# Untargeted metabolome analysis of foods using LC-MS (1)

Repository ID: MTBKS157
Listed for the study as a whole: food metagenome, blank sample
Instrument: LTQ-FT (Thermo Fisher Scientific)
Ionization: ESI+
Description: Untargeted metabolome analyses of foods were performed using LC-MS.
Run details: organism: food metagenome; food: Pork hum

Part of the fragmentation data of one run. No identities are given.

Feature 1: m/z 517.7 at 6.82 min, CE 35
248.4: 16
258.3: 23
380.0: 57
383.2: 83
444.1: 79
472.2: 33
476.5: 53
485.3: 15
490.2: 100
494.1: 7
497.4: 15

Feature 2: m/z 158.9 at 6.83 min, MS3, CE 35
96.8: 100
113.0: 10
114.9: 53

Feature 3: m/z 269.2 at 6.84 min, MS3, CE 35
212.1: 32
213.1: 100
253.2: 8

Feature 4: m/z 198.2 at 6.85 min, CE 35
66.8: 9
68.8: 19
71.4: 10
80.9: 20
83.0: 48
84.9: 11
92.9: 37
95.1: 37
97.0: 100
98.1: 7
100.0: 41
106.0: 6
107.1: 47
109.0: 9
111.0: 29
121.0: 41
124.0: 23
124.9: 21
128.1: 6
134.8: 27
138.0: 8
139.2: 5
142.3: 5
154.4: 9
156.3: 14
156.9: 62
162.8: 14
179.9: 44

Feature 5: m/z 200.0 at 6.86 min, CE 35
158.9: 100

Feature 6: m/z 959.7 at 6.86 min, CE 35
597.2: 100

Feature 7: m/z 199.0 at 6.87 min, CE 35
67.0: 5
68.6: 5
71.9: 5
83.1: 4
84.0: 5
86.2: 19
99.1: 8
105.1: 16
107.7: 18
109.2: 6
111.0: 16
114.0: 11
121.1: 14
124.1: 8
129.0: 10
136.9: 10
139.0: 11
158.0: 100
163.1: 9
167.0: 13
181.1: 7

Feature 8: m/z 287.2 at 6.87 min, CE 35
111.1: 9
125.0: 11
151.3: 11
153.3: 9
163.0: 7
175.0: 12
175.9: 10
185.0: 14
187.1: 25
198.9: 47
205.0: 8
213.2: 25
223.2: 5
224.9: 61
227.3: 11
231.0: 11
240.8: 10
242.9: 7
244.1: 13
245.3: 10
245.9: 55
255.0: 16
259.2: 41
263.8: 10
268.5: 22
269.2: 100
270.0: 16

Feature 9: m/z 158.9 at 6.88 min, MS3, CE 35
96.8: 100
114.8: 34
118.1: 5

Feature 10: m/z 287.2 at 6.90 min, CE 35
124.9: 12
134.1: 5
142.7: 11
148.2: 5
161.1: 4
175.0: 35
177.3: 4
185.1: 19
186.9: 15
188.9: 9
201.4: 5
217.0: 13
225.1: 39
227.2: 15
230.9: 7
241.3: 7
245.4: 20
246.0: 12
251.2: 10
259.3: 42
266.4: 7
269.2: 100
277.9: 21
278.7: 18

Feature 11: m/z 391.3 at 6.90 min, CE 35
113.8: 9
149.0: 100
149.9: 41
166.9: 58
167.8: 34
175.0: 14
196.0: 7
260.2: 6
261.5: 75
278.6: 4
279.9: 41
346.1: 5
347.1: 30
350.9: 8
356.2: 8
374.0: 9
375.5: 11

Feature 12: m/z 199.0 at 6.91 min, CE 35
67.0: 4
78.7: 11
80.8: 22
82.9: 16
92.9: 7
95.0: 10
96.9: 17
98.0: 11
100.0: 8
106.0: 6
109.0: 15
111.0: 10
121.0: 11
122.0: 18
124.9: 8
134.7: 5
138.8: 5
155.1: 17
156.5: 9
157.9: 100
160.9: 4
163.1: 9
166.9: 13
170.1: 5
181.0: 75

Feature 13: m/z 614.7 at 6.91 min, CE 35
355.3: 13
360.9: 61
526.9: 9
541.2: 5
559.3: 6
568.4: 26
572.5: 24
596.2: 27
603.2: 100

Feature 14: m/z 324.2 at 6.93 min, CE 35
268.2: 100

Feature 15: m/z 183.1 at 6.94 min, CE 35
128.9: 10
141.9: 53
146.3: 4
147.0: 36
159.7: 4
165.0: 100

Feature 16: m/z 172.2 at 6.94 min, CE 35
112.8: 7
125.9: 4
130.9: 100
151.5: 9
153.9: 9

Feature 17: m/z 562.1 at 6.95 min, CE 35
390.0: 67
399.7: 35
419.0: 55
515.1: 100
515.8: 11
526.2: 42
543.7: 20

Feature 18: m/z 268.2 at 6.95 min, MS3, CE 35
212.1: 100
252.1: 6

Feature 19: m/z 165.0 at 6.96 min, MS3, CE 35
111.0: 5
128.9: 29
147.0: 100

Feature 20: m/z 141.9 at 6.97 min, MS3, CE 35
97.9: 100
113.8: 5

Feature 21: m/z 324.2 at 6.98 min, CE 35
212.1: 5
268.1: 100

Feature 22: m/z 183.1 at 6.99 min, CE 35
129.0: 12
142.0: 78
146.9: 52
164.9: 100

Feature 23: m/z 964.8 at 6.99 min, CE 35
929.2: 100

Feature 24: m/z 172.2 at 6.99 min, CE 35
130.9: 100
142.1: 4
154.2: 7

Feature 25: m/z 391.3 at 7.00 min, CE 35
148.9: 83
150.0: 55
166.5: 37
167.1: 28
167.9: 20
260.3: 41
261.0: 7
261.8: 39
274.1: 24
278.9: 56
280.1: 100
296.3: 5
321.1: 16
351.2: 21
372.1: 19
373.9: 13
374.9: 6

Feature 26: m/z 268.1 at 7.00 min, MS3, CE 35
212.0: 100
252.1: 9

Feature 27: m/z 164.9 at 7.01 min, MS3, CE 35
68.8: 8
129.0: 42
146.9: 100

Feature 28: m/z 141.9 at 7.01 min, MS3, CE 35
97.8: 100

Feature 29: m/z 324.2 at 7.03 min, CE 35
268.2: 100

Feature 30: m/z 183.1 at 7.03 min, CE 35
128.9: 12
141.9: 67
146.9: 53
165.0: 100
